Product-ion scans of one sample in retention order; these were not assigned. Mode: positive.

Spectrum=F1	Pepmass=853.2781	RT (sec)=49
# ProductMz	norm. int. (%)
138.0537	14
168.0605	10
204.0850	46
279.0338	10
362.0939	9
365.1010	25
392.0486	8
402.6869	7
411.0629	6
413.0656	7
419.0043	7
472.9500	8
510.1346	8
511.1642	100
512.1742	30
513.1717	10
543.0327	8
595.9505	6
599.0383	8
601.0245	7
612.8379	7
749.9155	6

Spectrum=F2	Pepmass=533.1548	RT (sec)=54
# ProductMz	norm. int. (%)
170.9971	7
182.0292	8
191.0369	35
200.0429	52
219.0250	8
241.0465	6
242.0577	12
243.0127	7
261.0346	34
263.0612	15
272.0622	29
273.0244	8
279.0383	22
281.0660	29
321.0507	13
353.0911	32
362.0974	100
362.1711	7
363.1026	9
391.0693	7
399.1099	7
470.2359	7

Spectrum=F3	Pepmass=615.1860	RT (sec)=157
# ProductMz	norm. int. (%)
279.0909	5
301.0725	18
302.0755	3
302.9813	4
312.0389	3
337.1054	100
337.9715	3
338.1083	23
359.2070	3
371.0771	5
423.7981	3
429.9581	3
440.4997	4
464.8820	3
466.5168	4
477.4963	3

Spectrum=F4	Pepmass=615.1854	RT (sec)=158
# ProductMz	norm. int. (%)
115.0331	7
279.0986	5
301.0801	13
323.0503	7
326.9526	5
335.0097	6
337.1048	100
338.1080	22
339.1249	6
358.1352	7
380.9285	7
404.9265	7
431.9118	6
449.0766	6
489.0241	5
489.6944	6
516.3362	7
520.7646	6
531.0049	5
539.9966	8
572.2415	5
604.4619	6

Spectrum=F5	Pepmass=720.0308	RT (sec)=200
# ProductMz	norm. int. (%)
102.0547	50
115.0831	26
129.1035	26
157.1082	51
167.0813	27
175.1158	29
183.1477	100
211.1447	80
243.1331	26
271.1859	30
353.7398	26
382.2583	48
575.9277	33
576.9263	27
588.3411	82
588.6863	42
591.2626	40
692.3832	33
692.7097	33
692.7583	26
694.3091	34
715.3877	30

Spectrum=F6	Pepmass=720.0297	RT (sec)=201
# ProductMz	norm. int. (%)
116.0695	100
175.1191	66
177.1280	33
183.1472	100
185.0898	35
201.1129	36
211.1443	36
215.1386	41
217.0791	32
225.1000	39
240.1310	34
298.1756	43
313.1562	40
370.1744	38
371.2307	74
441.2059	33
555.3300	48
576.5903	41
579.3505	35
581.3626	37
668.4041	46
715.7228	39

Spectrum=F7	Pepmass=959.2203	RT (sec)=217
# ProductMz	norm. int. (%)
143.1173	6
183.1484	31
189.1223	5
211.1440	40
212.1478	3
215.1368	3
241.0796	5
286.1763	100
286.2300	4
287.1151	3
287.1799	15
385.2450	8
459.6984	3
622.0336	3
666.6504	3
686.4151	4
858.4000	7
858.9052	5
859.1491	4
859.6542	3
863.9026	4
880.4560	3

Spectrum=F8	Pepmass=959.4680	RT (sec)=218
# ProductMz	norm. int. (%)
143.1170	4
183.1486	34
184.1515	3
189.1244	8
211.1422	32
217.0837	4
286.1761	100
287.1768	20
302.1665	4
385.2468	7
401.2350	4
417.1711	3
500.3115	4
636.7973	3
788.5070	4
808.9991	3
814.1080	4
826.1263	4
858.4081	4
858.8875	5
887.6650	3
888.6795	4

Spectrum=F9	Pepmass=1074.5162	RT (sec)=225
# ProductMz	norm. int. (%)
183.1478	6
211.1473	17
244.0875	5
286.1763	100
287.1800	21
288.1784	7
337.1131	5
385.2445	6
729.0177	5
735.7324	5
769.9397	5
775.0308	5
787.3549	6
868.4952	5
902.4070	5
903.3774	5
916.8530	4
940.0864	6
941.4075	6
946.1102	6
979.8066	6
1040.7545	5

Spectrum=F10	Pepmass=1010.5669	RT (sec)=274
# ProductMz	norm. int. (%)
143.1163	48
169.1320	100
183.1479	56
197.1281	96
205.1172	61
211.1433	49
280.1654	57
282.1808	40
298.1778	47
325.1860	78
396.2245	91
426.2309	48
448.2257	40
464.2281	33
509.3098	46
572.3286	42
577.3050	30
622.3884	72
666.3557	29
729.3955	44
735.4786	35
862.4715	54

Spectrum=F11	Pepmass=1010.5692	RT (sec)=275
# ProductMz	norm. int. (%)
169.1336	71
171.1079	36
183.1493	41
197.1276	100
205.1181	68
230.1160	37
252.1109	39
280.1649	49
298.1753	34
325.1858	83
396.2231	91
426.2320	29
456.2730	34
470.7765	29
509.3057	67
566.3315	29
572.3286	53
572.8330	49
622.3940	56
729.4062	49
862.4761	62
863.4846	33

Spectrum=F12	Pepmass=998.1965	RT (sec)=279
# ProductMz	norm. int. (%)
169.0947	24
183.1470	65
198.1223	32
211.1436	57
217.1304	20
226.1184	100
245.1283	25
340.1635	25
341.1773	19
344.1992	20
367.2383	29
410.2395	25
436.2568	19
437.2151	20
453.2423	24
465.2163	22
473.2358	61
480.3188	26
550.3028	28
578.3031	37
925.4994	33
925.9911	27

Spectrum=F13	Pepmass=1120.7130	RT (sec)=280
# ProductMz	norm. int. (%)
183.1491	51
198.1218	31
211.1433	59
226.1187	100
245.1290	26
261.1197	24
268.1648	49
282.1817	33
318.1459	28
340.1638	41
367.2349	37
410.2380	59
437.2132	30
465.2135	31
473.2403	45
566.3316	34
578.3050	30
776.4630	30
889.5467	25
1037.5585	27
1038.0491	28
1038.5532	26

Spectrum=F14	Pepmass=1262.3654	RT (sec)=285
# ProductMz	norm. int. (%)
183.1469	37
211.1427	46
226.1178	100
245.1303	40
268.1629	74
282.1819	35
318.1461	46
340.1819	40
344.2003	35
367.2337	63
410.2416	54
453.2499	34
465.2141	39
473.2435	53
480.3198	38
566.3231	43
578.2971	44
974.0050	42
1071.5623	46
1072.0588	81
1072.5669	47
1073.0581	34

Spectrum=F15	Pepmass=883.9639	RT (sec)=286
# ProductMz	norm. int. (%)
120.0801	23
136.0734	55
169.1301	23
183.1497	32
198.1198	23
211.1418	55
217.1307	25
226.1181	100
233.1261	21
245.1251	17
261.1194	22
268.1639	32
318.1467	22
340.1632	29
367.2346	32
410.2390	36
437.2147	27
453.2468	36
473.2424	30
683.3777	19
860.9536	17
861.4373	20

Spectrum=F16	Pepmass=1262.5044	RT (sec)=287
# ProductMz	norm. int. (%)
183.1470	27
211.1438	30
226.1183	100
245.1277	29
268.1663	36
282.1805	22
340.1675	25
344.1930	22
367.2308	45
410.2387	45
437.2194	42
453.2451	26
473.2395	27
481.3276	21
566.3286	27
776.4626	23
889.5463	20
973.9965	22
1071.5636	34
1072.0502	53
1072.5524	46
1143.6162	21

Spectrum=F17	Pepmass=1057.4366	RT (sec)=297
# ProductMz	norm. int. (%)
110.0697	33
115.0861	27
129.1037	27
169.1325	24
183.1482	73
198.1242	23
211.1434	51
226.1191	100
260.1115	36
323.1736	40
327.1633	26
339.2022	39
354.1751	41
436.2556	36
453.2476	23
507.2202	24
511.2849	29
598.2977	37
624.3656	43
729.7455	24
862.4741	25
905.4891	24

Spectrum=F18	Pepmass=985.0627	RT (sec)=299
# ProductMz	norm. int. (%)
110.0713	15
115.0858	16
129.1013	30
169.1319	16
183.1485	65
198.1244	19
211.1438	49
226.1181	100
226.1521	25
323.1703	40
325.1858	17
327.1663	26
354.1771	34
436.2544	26
453.2504	15
507.2229	23
511.2859	23
598.3008	21
624.3727	27
697.3685	22
729.4064	17
862.4743	15

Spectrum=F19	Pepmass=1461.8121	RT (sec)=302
# ProductMz	norm. int. (%)
183.1478	23
198.1228	32
211.1454	22
226.1220	100
305.1619	26
323.1728	23
327.1619	20
408.2578	23
436.2541	96
437.2568	25
452.2852	30
470.2411	23
483.2886	23
511.2865	41
598.2996	31
624.3645	69
697.3748	24
721.4199	25
1059.6136	25
1060.6213	33
1189.9066	21
1454.8794	22

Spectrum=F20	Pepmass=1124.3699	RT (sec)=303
# ProductMz	norm. int. (%)
183.1460	35
198.1231	13
211.1435	28
212.1459	10
226.1168	100
227.1205	12
228.1351	10
268.1643	11
309.1554	15
323.1735	16
339.2007	10
354.1762	15
388.1682	12
422.2454	13
436.2553	30
440.2509	14
453.2394	14
507.2246	21
550.3423	14
572.8271	12
663.4126	13
697.3809	10

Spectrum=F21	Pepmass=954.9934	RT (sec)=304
# ProductMz	norm. int. (%)
115.0861	15
183.1492	50
198.1196	11
211.1432	43
226.1180	100
243.1466	12
245.1292	16
323.1732	28
325.1870	11
327.1634	13
339.2021	12
344.1923	12
354.1757	11
422.2382	11
436.2561	17
453.2378	17
470.2429	11
507.2239	11
598.2960	19
624.3721	11
698.3783	14
729.3998	12

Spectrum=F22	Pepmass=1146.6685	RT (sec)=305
# ProductMz	norm. int. (%)
115.0844	14
136.0762	12
169.0973	12
169.1322	13
183.1478	44
198.1252	19
211.1425	34
226.1180	100
227.1211	16
245.1263	19
261.1188	13
323.1703	13
340.1620	17
344.1937	12
354.1738	13
410.2431	14
436.2542	24
437.2178	12
453.2407	17
578.2938	12
624.3707	14
1143.6534	15

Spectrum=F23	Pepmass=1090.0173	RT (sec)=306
# ProductMz	norm. int. (%)
115.0838	19
120.0808	29
129.1027	16
183.1472	47
211.1441	57
226.1178	100
226.1503	16
227.1197	20
261.1235	14
268.1641	20
327.1643	20
339.1973	15
354.1774	15
410.2396	26
436.2551	19
453.2466	21
465.2133	16
470.2426	20
511.2926	15
598.3009	15
624.3671	21
663.4147	14

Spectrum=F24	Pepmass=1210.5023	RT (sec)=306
# ProductMz	norm. int. (%)
110.0710	13
183.1459	35
198.1236	22
211.1418	22
226.1183	100
227.1192	13
282.1814	14
323.1738	18
324.2270	15
327.1748	14
359.2124	15
408.2564	17
410.2325	19
436.2552	36
437.2158	14
437.2562	16
453.2407	20
454.2430	18
480.3183	26
566.3254	14
624.3600	16
889.5429	14

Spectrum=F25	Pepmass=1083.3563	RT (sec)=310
# ProductMz	norm. int. (%)
183.1493	55
211.1437	41
226.1177	100
226.1540	27
268.1294	39
286.1396	42
323.1699	39
327.1652	24
354.1779	46
371.2270	21
381.2121	30
399.2279	24
426.2360	20
436.2551	32
452.2887	18
453.2422	21
507.2220	17
511.2878	22
598.3016	31
624.3676	28
862.4726	18
1060.5956	19

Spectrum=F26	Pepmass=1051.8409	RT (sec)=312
# ProductMz	norm. int. (%)
101.0701	29
155.1164	29
169.1310	25
183.1490	39
197.1263	26
198.1210	30
203.1222	44
211.1431	27
226.1171	100
226.1515	20
280.1630	18
310.2121	20
327.1640	20
339.2073	27
388.1641	18
436.2522	45
438.3063	19
507.2184	21
598.2973	22
624.3766	25
625.3719	19
905.4858	18

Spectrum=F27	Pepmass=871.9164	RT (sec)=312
# ProductMz	norm. int. (%)
129.1001	30
136.0739	26
183.1494	53
197.1269	36
198.1264	24
211.1465	34
217.1306	20
226.1176	100
227.1032	21
240.1319	20
243.1500	26
282.1845	19
323.1724	18
326.1822	23
339.2037	21
410.2361	24
425.2475	21
436.2569	34
453.2445	23
473.2325	20
507.2288	22
604.3148	19

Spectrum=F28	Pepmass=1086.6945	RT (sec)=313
# ProductMz	norm. int. (%)
183.1487	49
185.0915	20
197.1277	16
198.1256	16
211.1435	36
226.1180	100
268.1292	52
286.1403	48
323.1703	29
325.1860	16
327.1654	22
339.2014	18
354.1779	25
371.2275	23
381.2125	39
399.2226	51
436.2531	46
511.2881	24
598.3038	19
624.3685	27
1059.6199	15
1060.6102	17

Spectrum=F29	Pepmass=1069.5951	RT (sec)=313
# ProductMz	norm. int. (%)
183.1479	36
198.1245	30
211.1431	50
226.1187	100
260.1014	13
309.1584	13
323.1721	25
339.2044	14
354.1772	30
436.2507	34
453.2481	17
470.2433	22
507.2210	21
511.2828	23
598.3064	21
624.3672	30
640.3760	24
640.8873	14
753.4410	14
784.9478	17
893.4825	14
1059.6195	19

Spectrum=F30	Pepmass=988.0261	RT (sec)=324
# ProductMz	norm. int. (%)
183.1476	46
198.1226	33
211.1425	62
226.1189	100
226.1529	24
227.1178	18
282.1791	20
309.1573	19
323.1689	23
342.1913	17
354.1754	45
426.2329	18
436.2563	32
453.2404	22
511.2912	25
572.3379	19
584.3323	18
598.3099	32
624.3669	30
625.3736	26
640.3790	18
753.4448	20

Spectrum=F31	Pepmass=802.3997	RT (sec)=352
# ProductMz	norm. int. (%)
142.0257	4
220.0346	26
250.0475	8
268.0641	3
286.0695	3
337.2730	100
338.2781	19
339.2832	4
466.1302	7
556.3051	5
557.3146	4

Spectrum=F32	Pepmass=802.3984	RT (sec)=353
# ProductMz	norm. int. (%)
220.0359	21
250.0432	6
263.2308	3
337.2740	100
338.2753	20
430.1090	3
466.1475	3
556.3002	8

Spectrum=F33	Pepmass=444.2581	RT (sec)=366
# ProductMz	norm. int. (%)
156.0666	7
189.0113	6
211.0991	9
212.0996	7
214.1125	7
219.0556	8
229.1132	22
243.0914	6
244.0844	8
247.1224	100
247.1703	7
248.1250	24
259.0756	7
265.1330	85
266.1388	8
267.1401	9
270.1293	5
274.1151	5
289.1429	25
307.1580	12
308.1657	6
346.1423	6

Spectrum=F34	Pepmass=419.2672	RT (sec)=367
# ProductMz	norm. int. (%)
211.0991	13
229.1105	17
247.1211	51
248.1274	5
265.1315	100
266.1355	11
283.1424	11
419.2688	3

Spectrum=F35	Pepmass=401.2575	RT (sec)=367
# ProductMz	norm. int. (%)
211.1004	11
229.1112	20
247.1205	66
248.1255	6
249.1542	7
265.1307	100
266.1355	12
283.1426	16

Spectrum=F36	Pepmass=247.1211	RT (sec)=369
# ProductMz	norm. int. (%)
84.9641	13
98.9823	8
105.0734	11
111.9855	11
143.0814	10
147.0022	12
151.0272	10
151.0439	13
165.0421	12
166.0211	17
187.0900	9
205.1209	11
211.0500	12
211.0999	28
228.2277	8
229.1124	10
230.1284	11
241.0861	11
244.0204	9
245.0995	9
247.1207	100

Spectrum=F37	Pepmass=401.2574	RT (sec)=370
# ProductMz	norm. int. (%)
127.9793	5
163.0236	5
173.9581	5
186.9892	8
211.0997	14
217.1122	5
229.1141	13
247.1222	73
249.1502	6
250.1666	9
265.1323	100
266.1346	11
267.1345	9
277.1620	5
283.1443	14
287.9499	5
288.0563	5
288.1558	6
303.0763	5
309.1826	7
327.1782	8
399.0923	6

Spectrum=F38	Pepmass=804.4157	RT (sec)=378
# ProductMz	norm. int. (%)
106.0626	6
122.0634	9
140.0702	16
151.0136	7
152.0738	20
188.0951	10
220.0368	17
294.0728	12
324.0875	5
339.2880	100
340.2926	26
341.2950	7
403.9354	6
461.1613	6
540.3011	17
541.3227	8
558.3168	91
559.3174	22
588.3212	12
606.3377	7
642.3322	9
742.1305	6

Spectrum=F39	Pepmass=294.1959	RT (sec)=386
# ProductMz	norm. int. (%)
84.9579	5
90.0297	8
103.0226	10
105.0316	4
112.9935	6
117.0880	5
131.0041	25
149.0092	12
153.0037	4
154.0289	4
167.0230	29
190.9550	4
201.1866	4
223.0479	11
224.0531	6
229.2008	5
239.1321	13
239.1839	4
257.1451	12
257.2099	5
275.1532	100
276.1487	5

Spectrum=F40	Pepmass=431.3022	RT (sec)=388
# ProductMz	norm. int. (%)
103.0211	5
112.0263	13
121.0296	5
131.0002	23
149.0115	20
167.0211	29
183.1734	6
191.0238	7
203.1127	12
212.1146	8
223.0485	67
239.1305	18
257.1449	12
257.2211	8
275.1530	100
293.1646	54
294.1942	25
311.1690	6
313.1718	7
331.1764	37
332.1874	6
349.1910	60

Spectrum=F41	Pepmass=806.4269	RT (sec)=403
# ProductMz	norm. int. (%)
122.0585	10
140.0746	10
152.0691	11
184.0690	6
220.0380	19
225.0790	4
248.9705	5
341.3040	100
342.3085	15
357.0876	4
369.1678	5
542.3251	16
543.3277	7
548.1701	5
560.3333	72
561.3409	22
572.3328	7
590.3513	14
608.3496	9
626.3615	7
749.5013	5
788.4164	6

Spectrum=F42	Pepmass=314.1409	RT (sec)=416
# ProductMz	norm. int. (%)
91.0538	5
93.1003	5
97.0470	5
105.0324	5
123.1184	4
146.9933	7
149.0610	15
151.0247	4
178.9715	4
197.0100	6
205.0631	5
233.8517	5
239.1311	19
257.1431	37
257.1770	6
271.0981	11
275.1526	100
276.1550	9
291.1224	5
293.1615	42
293.1984	4
311.1866	7

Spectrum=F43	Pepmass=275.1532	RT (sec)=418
# ProductMz	norm. int. (%)
110.0005	1
119.0154	1
139.0096	1
142.0477	1
151.0245	1
151.1476	1
157.0561	1
161.0493	1
173.0505	1
174.0832	1
179.0564	1
204.1156	1
214.9043	1
239.1322	22
240.1324	4
241.1639	1
243.1288	1
256.2581	1
257.1408	29
258.1455	4
259.1849	2
275.1526	100

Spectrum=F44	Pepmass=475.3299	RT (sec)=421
# ProductMz	norm. int. (%)
239.1294	17
239.1574	4
257.1417	23
275.1537	100
276.1553	18
293.1654	56
294.1689	8
295.1815	3
311.1726	8
457.3143	4

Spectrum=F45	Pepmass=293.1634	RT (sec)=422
# ProductMz	norm. int. (%)
91.0556	3
124.0892	5
129.0203	3
158.9734	4
239.1296	14
240.1320	5
246.0343	4
251.7541	4
257.1426	39
258.1434	4
275.1528	100
276.1541	16
293.1621	42

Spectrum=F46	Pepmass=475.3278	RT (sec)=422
# ProductMz	norm. int. (%)
239.1328	7
257.1424	16
258.1477	4
275.1533	100
276.1583	10
293.1632	56
294.1712	3
311.1737	12

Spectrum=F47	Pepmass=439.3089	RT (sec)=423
# ProductMz	norm. int. (%)
145.1005	4
178.9667	4
185.0743	4
219.1881	3
239.1315	14
257.1399	28
258.1489	3
271.1020	5
275.1520	100
276.1547	15
277.1577	5
293.1628	47
294.1694	11
311.1701	5

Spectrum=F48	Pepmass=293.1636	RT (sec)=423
# ProductMz	norm. int. (%)
109.1053	5
123.0211	3
131.0836	4
146.9971	4
155.0051	3
193.0643	3
239.1298	30
240.1379	8
257.1434	32
258.1422	6
275.1536	100
276.1531	16
277.1607	7
293.1632	51

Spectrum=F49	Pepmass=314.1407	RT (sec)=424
# ProductMz	norm. int. (%)
76.9324	6
90.9465	8
110.1056	6
149.0579	16
163.0138	6
165.0324	11
197.0157	6
237.0526	6
239.1325	27
252.0786	6
255.1012	6
257.1415	20
269.0832	12
271.0934	11
275.1531	100
276.1548	14
277.1810	6
292.1299	6
293.1646	53
309.1423	10
310.1565	8
311.1741	10

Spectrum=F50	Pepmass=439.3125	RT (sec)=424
# ProductMz	norm. int. (%)
125.9855	6
155.0022	7
201.1848	8
214.0998	3
217.0833	4
234.9819	3
239.1329	5
240.1468	5
257.1438	30
258.1488	4
259.3200	3
274.9541	3
275.1518	100
276.1616	14
281.2412	4
293.1635	61
294.1630	4
295.1780	4
312.1785	4
325.1139	3
330.2042	4
367.8043	4

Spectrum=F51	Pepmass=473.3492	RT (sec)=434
# ProductMz	norm. int. (%)
112.0262	13
131.0005	25
149.0106	26
167.0224	38
211.2025	8
217.1257	45
223.0497	79
224.0533	7
267.1609	22
285.1736	37
285.2419	11
286.1742	7
303.1845	100
304.1863	22
321.1945	23
322.2234	52
322.7281	13
341.2019	7
359.2112	67
360.2126	12
377.2219	41
378.2211	12

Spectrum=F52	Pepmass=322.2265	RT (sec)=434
# ProductMz	norm. int. (%)
103.0164	5
112.9902	4
121.0325	5
131.0020	11
132.0119	5
149.0104	26
150.0136	9
160.9216	4
167.0217	48
185.0284	5
211.2025	5
223.0477	23
229.2178	7
247.2214	4
265.1137	4
267.1608	33
285.1750	36
285.2418	7
286.1770	18
303.1844	100
304.1869	12
305.1839	8

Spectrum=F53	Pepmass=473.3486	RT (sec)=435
# ProductMz	norm. int. (%)
109.0979	8
112.0264	20
131.0010	24
149.0111	34
167.0214	32
211.2111	6
217.1264	42
223.0480	88
226.1301	8
267.1638	23
268.1743	7
285.1725	28
285.2401	12
303.1828	100
304.1885	12
321.1936	39
322.2256	49
359.2094	58
360.2126	17
377.2214	23
378.2368	9
473.3416	14

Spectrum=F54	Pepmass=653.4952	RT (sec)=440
# ProductMz	norm. int. (%)
194.1163	7
230.1303	3
311.1847	3
325.2346	100
326.2378	15
335.2323	5
351.2510	65
352.2541	16

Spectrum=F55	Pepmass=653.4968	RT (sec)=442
# ProductMz	norm. int. (%)
315.1595	8
325.2355	100
326.2409	14
333.1701	4
334.1779	3
337.0963	4
351.2520	59
352.2561	10
445.7116	3

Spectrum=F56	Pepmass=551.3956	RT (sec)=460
# ProductMz	norm. int. (%)
93.0674	8
130.9986	16
133.1006	7
149.0098	15
167.0216	24
197.1183	48
206.1255	18
208.1158	7
243.1419	6
263.2351	15
319.1955	32
320.2033	7
337.2041	100
337.2737	18
338.2074	18
339.2208	6
355.2151	14
374.2568	63
374.7579	30
375.2557	13
393.2261	7
507.3560	6

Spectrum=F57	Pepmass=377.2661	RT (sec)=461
# ProductMz	norm. int. (%)
93.0709	6
96.0895	8
131.0030	7
133.0975	9
167.0357	6
201.0750	6
204.9658	7
241.2020	8
251.0758	6
313.1598	8
317.1753	38
318.1939	6
319.1935	15
320.1968	6
335.1903	45
337.2080	13
338.2211	11
341.1851	7
351.1340	9
355.2135	13
375.2497	6
377.2706	100

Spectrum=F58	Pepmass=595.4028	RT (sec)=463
# ProductMz	norm. int. (%)
317.1794	65
318.1816	17
335.1904	100
336.1921	24
337.1938	3
353.1946	3

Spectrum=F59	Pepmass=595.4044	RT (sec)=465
# ProductMz	norm. int. (%)
317.1795	65
318.1845	15
335.1893	100
336.1944	19
337.1969	3
353.1954	5

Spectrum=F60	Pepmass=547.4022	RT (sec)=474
# ProductMz	norm. int. (%)
293.1779	26
294.1830	4
311.1890	77
312.1914	14
313.1963	4
329.1992	100
330.2043	12

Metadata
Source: Homo sapiens
MS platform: maXis
Extract: methanol-water (4:1)
Clinical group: healthy
Material: breast milk
Method: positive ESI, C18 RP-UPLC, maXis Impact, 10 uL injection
